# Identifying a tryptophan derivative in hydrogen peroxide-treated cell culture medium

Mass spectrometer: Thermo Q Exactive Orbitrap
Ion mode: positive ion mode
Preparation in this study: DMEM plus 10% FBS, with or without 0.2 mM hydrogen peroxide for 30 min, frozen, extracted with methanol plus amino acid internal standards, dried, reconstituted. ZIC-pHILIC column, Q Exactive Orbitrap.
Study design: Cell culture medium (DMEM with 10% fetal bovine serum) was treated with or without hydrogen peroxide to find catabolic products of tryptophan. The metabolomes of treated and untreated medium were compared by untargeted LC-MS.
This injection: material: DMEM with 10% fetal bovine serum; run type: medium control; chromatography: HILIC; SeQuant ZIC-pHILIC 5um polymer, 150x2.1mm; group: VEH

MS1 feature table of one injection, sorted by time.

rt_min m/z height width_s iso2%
9.11 141.0620 6.2e4 15 -
9.11 120.7189 5.7e4 16 -
9.11 160.0340 5.7e4 10 -
9.11 237.1468 5.4e4 17 -
9.11 226.1933 5.1e4 17 -
9.11 120.1026 4.9e4 16 -
9.11 279.2502 4.8e4 18 -
9.11 353.4258 4.5e4 20 -
9.11 121.7118 4.5e4 18 -
9.11 133.8419 4.0e4 21 -
9.11 238.1565 4.0e4 6 -
9.11 225.1089 3.9e4 12 -
9.11 150.1120 3.8e4 21 -
9.11 115.4041 3.6e4 24 -
9.11 100.5294 3.6e4 21 -
9.11 234.1431 3.2e4 10 -
9.13 332.1739 2.9e5 20 -
9.13 242.1634 2.2e5 10 -
9.13 333.1710 1.9e5 18 -
9.13 144.0659 1.5e5 10 -
9.13 327.1570 1.2e5 16 -
9.13 189.1226 9.0e4 16 -
9.13 224.0348 8.8e4 12 -
9.13 166.0477 8.1e4 11 -
9.13 237.1530 6.5e4 8 -
9.13 461.6195 5.4e4 13 -
9.13 628.3127 5.3e4 20 -
9.13 904.7682 4.7e4 10 -
9.16 143.0689 2.8e5 12 -
9.16 162.1133 1.8e5 16 -
9.16 241.1664 1.7e5 13 -
9.16 236.1497 1.2e5 12 -
9.16 163.1103 1.2e5 13 -
9.16 120.0601 1.2e5 15 -
9.16 239.1598 1.1e5 10 -
9.16 240.1568 7.7e4 10 -
9.16 628.3225 4.7e4 13 -
9.16 120.7219 4.6e4 16 -
9.16 121.4542 4.6e4 17 -
9.16 364.2677 4.4e4 25 -
9.16 231.1330 4.2e4 16 -
9.16 279.2536 3.8e4 9 -
9.16 186.9343 3.2e4 16 -
9.16 186.9363 3.2e4 25 -
9.18 118.0549 1.2e5 17 -
9.18 157.0967 5.9e4 14 -
9.18 243.1607 4.2e4 11 -
9.18 103.0770 4.2e4 7 -
9.18 197.0572 3.1e4 10 -
9.18 69.8126 2.6e4 21 -
9.18 219.0179 2.6e4 17 -
9.20 353.4292 4.9e4 16 -
9.20 160.1065 4.8e4 14 -
9.20 157.0785 3.9e4 20 -
9.20 75.0875 3.8e4 17 -
9.23 266.0753 5.4e4 16 -
9.23 303.5219 4.4e4 17 -
9.23 73.0766 3.8e4 10 -
9.23 166.0639 3.4e4 39 -
9.23 149.0231 3.2e4 32 -
9.23 256.1070 3.1e4 57 -
9.25 121.0144 2.5e5 18 -
9.25 158.0919 1.7e5 16 -
9.25 118.0654 1.0e5 8 -
9.25 119.0096 6.6e4 17 -
9.25 329.1637 3.4e4 17 -
9.28 235.9121 7.1e4 51 -
9.28 227.0475 5.0e4 20 -
9.30 130.1590 1.8e5 25 -
9.30 174.1596 1.5e5 17 -
9.30 233.9139 7.7e4 45 -
9.30 223.1294 5.8e4 12 -
9.30 124.0401 4.6e4 28 -
9.30 218.1532 3.9e4 82 -
9.30 218.1127 2.6e4 16 -
9.32 288.2020 8.7e4 18 -
9.32 103.0546 4.9e4 14 -
9.32 128.0706 3.5e4 23 -
9.32 322.1863 3.3e4 10 -
9.35 198.1386 1.9e5 6 -
9.35 192.1569 1.9e5 10 -
9.35 260.0576 7.5e4 18 -
9.35 144.0960 7.1e4 16 -
9.35 175.0574 7.0e4 15 -
9.35 213.0935 3.8e4 18 -
9.35 229.1538 3.8e4 15 -
9.35 242.0181 3.7e4 20 -
9.35 145.0134 2.8e4 47 -
9.37 127.0760 3.1e5 15 -
9.37 121.0651 1.7e5 14 -
9.37 212.1496 1.6e5 25 -
9.37 173.0812 1.2e5 14 -
9.37 170.0919 8.8e4 16 -
9.37 190.1068 7.7e4 58 -
9.37 139.0502 6.6e4 11 -
9.37 137.0596 6.5e4 15 -
9.37 172.1158 5.6e4 55 -
9.37 191.1108 5.0e4 13 -
9.37 89.1079 3.8e4 44 -
9.37 129.0915 3.8e4 14 -
9.37 164.0702 3.8e4 14 -
9.37 181.9911 3.6e4 15 -
9.37 190.1011 3.5e4 13 -
9.37 277.0646 3.2e4 14 -
9.37 904.7702 2.9e4 10 -
9.37 181.9022 2.6e4 14 -
9.37 167.0926 2.6e4 37 -
9.40 118.0653 3.6e5 17 -
9.40 220.0702 3.2e5 11 -
9.40 156.0739 2.3e5 9 -
9.40 98.0781 2.2e5 15 -
9.40 212.1507 1.7e5 13 -
9.40 393.1676 1.7e5 13 34
9.40 183.0780 1.2e5 16 -
9.40 363.1536 1.2e5 13 -
9.40 256.0805 1.0e5 13 -
9.40 194.0840 8.6e4 18 -
9.40 298.0472 8.3e4 11 -
9.40 253.1399 7.7e4 16 -
9.40 139.0499 7.6e4 22 -
9.40 223.1069 6.1e4 10 -
9.40 199.0855 5.5e4 9 -
9.40 286.1026 5.4e4 21 -
9.40 220.0362 5.2e4 17 -
9.40 409.1755 4.7e4 10 -
9.40 177.0867 4.7e4 24 -
9.40 385.1358 4.6e4 13 -
9.40 302.0800 4.5e4 19 -
9.40 292.0740 3.8e4 36 -
9.40 107.0493 3.6e4 14 -
9.40 401.1006 3.5e4 14 -
9.40 206.0806 3.4e4 11 -
9.40 131.1178 3.2e4 8 -
9.40 129.0648 3.1e4 16 -
9.40 218.1018 3.0e4 14 -
9.40 176.0911 2.8e4 10 -
9.40 233.1342 2.7e4 8 -
9.42 236.0715 2.4e5 22 -
9.42 134.0811 2.1e5 12 -
9.42 101.0697 1.1e5 13 -
9.42 243.1078 9.4e4 16 -
9.42 373.1811 8.0e4 11 -
9.42 97.0764 4.4e4 7 -
9.42 466.2270 3.5e4 24 -
9.42 109.0651 3.4e4 19 -
9.42 270.0847 3.2e4 15 -
9.42 429.0996 3.2e4 18 -
9.42 103.9556 3.1e4 41 -
9.42 186.1848 2.8e4 22 -
9.42 147.9834 2.7e4 47 -
9.42 211.9258 2.7e4 23 -
9.42 257.1486 2.7e4 55 -
9.42 354.0424 2.6e4 9 -
9.44 182.1266 2.4e5 19 -
9.44 250.0500 2.3e5 57 -
9.44 192.0589 2.1e5 16 -
9.44 156.0747 1.9e5 11 -
9.44 198.0370 1.6e5 13 -
9.44 212.0376 1.6e5 16 -
9.44 252.1447 1.1e5 11 -
9.44 112.0872 1.0e5 59 -
9.44 136.0462 8.0e4 18 -
9.44 165.0152 7.6e4 16 -
9.44 403.1951 7.2e4 12 -
9.44 180.0440 6.5e4 64 -
9.44 261.0536 5.9e4 22 -
9.44 146.0810 5.4e4 15 -
9.44 183.0385 5.1e4 16 -
9.44 228.1951 4.1e4 68 -
9.44 176.0915 4.0e4 8 -
9.44 113.1077 4.0e4 23 -
9.44 207.0966 3.8e4 16 -
9.44 250.1379 3.8e4 9 -
9.44 166.9799 3.6e4 28 -
9.44 123.0188 3.3e4 13 -
9.44 121.9580 3.0e4 43 -
9.44 145.0672 2.7e4 14 -
9.46 248.0261 6.0e4 22 -
9.46 247.1278 4.9e4 12 -
9.46 113.0712 4.0e4 82 -
9.46 302.1355 3.8e4 12 -
9.46 254.1240 2.8e4 13 -
9.46 439.1270 2.6e4 16 -
9.48 260.1959 1.3e5 21 -
9.48 209.1028 1.2e5 12 -
9.48 210.1470 3.9e4 12 -
9.48 277.1789 3.4e4 58 -
9.48 240.1067 3.2e4 11 -
9.51 166.1085 7.0e4 11 -
9.51 193.0942 6.5e4 33 -
9.51 222.0965 3.7e4 12 -
9.53 176.1018 1.9e5 13 -
9.53 244.0784 1.0e5 15 -
9.53 204.0860 8.4e4 16 21
9.53 244.1283 6.8e4 12 -
9.53 252.1551 4.9e4 13 -
9.53 186.0756 2.9e4 22 -
9.55 254.1618 1.6e5 13 -
9.55 160.1331 6.4e4 15 -
9.55 249.1450 5.5e4 12 -
9.55 103.0329 4.4e4 16 -
9.57 371.1121 9.2e4 15 -
9.59 137.9837 4.4e4 22 -
9.59 233.0625 4.3e4 16 -
9.62 258.1188 2.3e5 15 -
9.64 162.0758 4.2e4 19 -
9.64 187.1436 4.2e4 16 -
9.64 144.9275 2.9e4 19 -
9.64 278.9022 2.7e4 18 -
9.64 299.1091 2.6e4 43 -
9.66 128.9535 3.3e5 15 -
9.66 164.0666 2.9e5 59 -
9.66 349.1068 1.2e5 11 -
9.66 148.0966 1.2e5 15 -
9.66 86.0606 1.0e5 54 -
9.66 277.0885 8.8e4 13 -
9.66 344.0902 8.4e4 11 11
9.66 105.0743 4.3e4 23 -
9.66 347.1002 2.8e4 11 -
9.69 165.0877 8.7e4 26 -
9.69 332.0744 6.7e4 15 -
9.69 574.0940 3.4e4 17 -
9.69 144.9506 2.8e4 26 -
9.71 166.0912 1.3e5 6 -
9.71 291.0206 1.2e5 10 -
9.71 134.1175 1.0e5 41 -
9.71 596.2159 7.9e4 12 -
9.71 98.9847 7.0e4 11 -
9.71 139.0501 6.5e4 10 -
9.71 224.0700 3.1e4 14 -
9.73 203.1021 1.6e5 11 11
9.73 274.1864 1.2e5 15 -
9.73 212.0393 9.7e4 11 -
9.73 125.0379 6.3e4 71 -
9.73 146.1650 4.6e4 47 -
9.73 173.0205 3.3e4 11 -
9.76 208.1189 1.9e5 12 -
9.76 220.0630 3.6e4 12 -
9.76 407.1099 2.8e4 11 -
9.78 165.9361 9.9e4 6 -
9.78 162.9842 9.8e4 54 -
9.78 206.1121 4.5e4 12 -
9.78 166.1708 3.9e4 11 -
9.78 348.2496 2.8e4 12 -
9.78 189.0334 2.7e4 8 -
9.81 167.0527 2.5e5 12 -
9.81 203.2224 2.0e5 141 -
9.81 327.1224 1.7e5 11 -
9.81 175.1073 1.1e5 15 -
9.81 212.0374 1.1e5 6 -
9.81 399.1218 8.9e4 10 -
9.81 187.9871 7.9e4 6 -
9.81 300.6443 7.4e4 47 -
9.81 244.0297 6.9e4 11 -
9.81 139.0499 5.7e4 6 -
9.81 147.0763 5.4e4 18 -
9.81 291.6390 4.8e4 29 -
9.81 325.1157 4.7e4 11 -
9.81 215.1749 3.3e4 12 -
9.81 421.1038 2.6e4 11 -
9.83 353.0800 2.5e5 10 -
9.83 331.0981 2.5e5 10 7
9.83 377.1400 1.9e5 10 -
9.83 171.0697 1.3e5 10 -
9.83 201.0152 1.2e5 11 -
9.83 245.0258 7.5e4 14 -
9.83 229.0485 5.9e4 14 -
9.83 375.0620 5.8e4 11 -
9.83 225.9903 4.3e4 11 -
9.83 353.0680 3.5e4 10 -
9.83 369.0450 3.1e4 8 -
9.83 222.9970 3.0e4 12 -
9.83 375.0494 3.0e4 8 -
9.85 75.0269 2.7e5 11 -
9.85 167.0502 7.8e4 14 -
9.85 243.9918 4.1e4 14 -
9.85 171.0636 3.9e4 11 -
9.85 213.0147 2.9e4 12 -
9.85 286.0523 2.6e4 11 -
9.87 194.0484 1.2e5 12 -
9.87 165.9361 1.2e5 5 -
9.87 166.1687 8.8e4 5 -
9.87 154.0430 5.4e4 8 -
9.87 228.0141 4.7e4 15 -
9.87 148.0424 4.0e4 12 -
9.87 397.0438 4.0e4 11 -
9.87 174.0623 3.5e4 12 -
9.87 189.0340 3.1e4 7 -
9.87 204.0972 3.1e4 14 -
9.89 250.0087 5.8e4 14 -
9.89 97.0765 4.3e4 62 -
9.89 101.0714 3.8e4 22 -
9.89 89.0351 3.1e4 12 -
9.91 224.1135 2.1e5 14 -
9.91 97.0401 1.2e5 11 -
9.91 406.1882 5.3e4 29 -
9.91 246.1803 4.8e4 11 -
9.94 97.9918 3.0e5 45 -
9.94 203.0520 3.0e5 15 -
9.94 285.1675 1.2e5 18 -
9.94 155.1541 7.8e4 26 -
9.94 406.1309 6.3e4 12 -
9.94 257.0656 4.3e4 14 -
9.96 160.1078 9.3e4 15 -
9.96 117.0743 3.5e4 7 -
9.96 164.9817 3.2e4 16 -
9.96 185.0528 3.0e4 11 -
9.96 166.9800 2.8e4 13 -
9.98 156.0766 1.7e5 38 -
9.98 107.0747 7.5e4 10 -
9.98 209.1141 5.9e4 12 -
9.98 163.0712 5.4e4 11 -
9.98 122.0065 4.0e4 11 -
10.01 114.0915 2.8e5 77 -
10.01 286.1137 1.4e5 19 -
10.01 109.0814 1.3e5 10 -
10.01 165.0880 8.5e4 19 -
10.01 247.1281 4.6e4 14 -
10.01 140.9590 3.0e4 10 -
10.03 141.0508 9.3e4 18 -
10.03 139.0502 6.7e4 16 -
10.03 396.9151 2.9e4 17 -
10.06 80.9484 2.3e5 11 -
10.06 82.9455 7.5e4 11 -
10.06 180.0863 4.2e4 15 -
10.06 292.0348 2.8e4 10 -
10.08 304.0993 8.3e4 11 -
10.08 214.9419 3.1e4 11 -
10.08 132.0656 2.7e4 15 -
10.10 252.1070 1.1e5 11 -
10.10 148.0966 9.3e4 11 -
10.10 117.0661 8.8e4 14 -
10.10 127.1231 5.3e4 21 -
10.10 101.0173 4.5e4 13 -
10.10 130.0499 3.3e4 14 -
10.10 143.1178 3.2e4 21 -
10.13 212.1504 1.2e5 14 -
10.13 177.0875 5.6e4 11 -
10.13 191.9984 3.0e4 7 -
10.13 182.0326 2.8e4 28 -
10.15 212.0376 1.1e5 13 -
10.15 332.0942 5.0e4 11 -
10.15 231.0969 4.0e4 14 -
10.15 343.0046 3.4e4 23 -
10.15 389.1051 2.8e4 11 -
10.17 295.1506 1.1e5 12 -
10.17 284.1331 9.3e4 15 -
10.17 148.0603 7.5e4 18 -
10.17 193.0815 5.4e4 14 -
10.17 293.1438 3.1e4 14 -
10.17 233.1061 2.8e4 17 -
10.17 303.0893 2.7e4 8 -
10.17 345.0015 2.6e4 23 -
10.19 183.0861 2.7e5 12 -
10.19 274.0912 1.1e5 12 -
10.19 304.0857 9.7e4 10 -
10.19 129.0547 3.9e4 12 -
10.19 287.0590 3.7e4 10 -
10.19 200.1123 3.5e4 12 -
10.19 165.0754 3.0e4 11 -
10.21 212.0391 1.1e5 17 -
10.21 292.1017 9.5e4 12 -
10.21 313.9822 8.9e4 20 -
10.21 90.0555 8.8e4 21 -
10.21 391.9595 5.3e4 25 -
10.21 688.1136 2.8e4 15 -
10.24 200.1833 5.4e4 27 -
10.26 333.5686 2.4e5 14 -
10.29 666.1310 2.8e5 15 6
10.29 212.1507 9.7e4 17 -
10.29 252.1434 8.1e4 15 -
10.29 247.1393 4.8e4 14 -
10.31 169.1333 2.6e5 16 -
10.33 212.1518 7.8e4 14 -
10.40 183.0983 1.7e5 18 -
10.40 332.1458 1.2e5 12 -
10.43 342.0432 3.0e5 17 -
10.43 211.1437 1.2e5 14 -
10.43 418.5522 8.1e4 11 -
10.43 312.5461 7.9e4 11 -
10.43 97.0288 7.7e4 12 -
10.43 174.0870 6.4e4 18 -
10.43 123.1169 5.5e4 20 -
10.43 310.5491 4.8e4 12 -
10.43 817.0739 3.2e4 14 -
10.46 444.0554 3.3e5 13 -
10.46 551.0603 2.7e5 14 -
10.46 391.0523 1.9e5 14 -
10.46 550.0615 1.8e5 13 -
10.46 339.0475 1.5e5 14 -
10.46 450.0467 8.7e4 11 -
10.46 311.5474 8.1e4 11 -
10.46 337.0504 8.0e4 11 -
10.46 341.0445 6.9e4 11 -
10.46 660.0621 6.1e4 12 -
10.46 658.0654 6.0e4 10 -
10.46 174.1274 5.9e4 54 -
10.46 871.0757 5.2e4 9 -
10.46 364.5503 5.0e4 8 -
10.46 821.0689 4.8e4 12 -
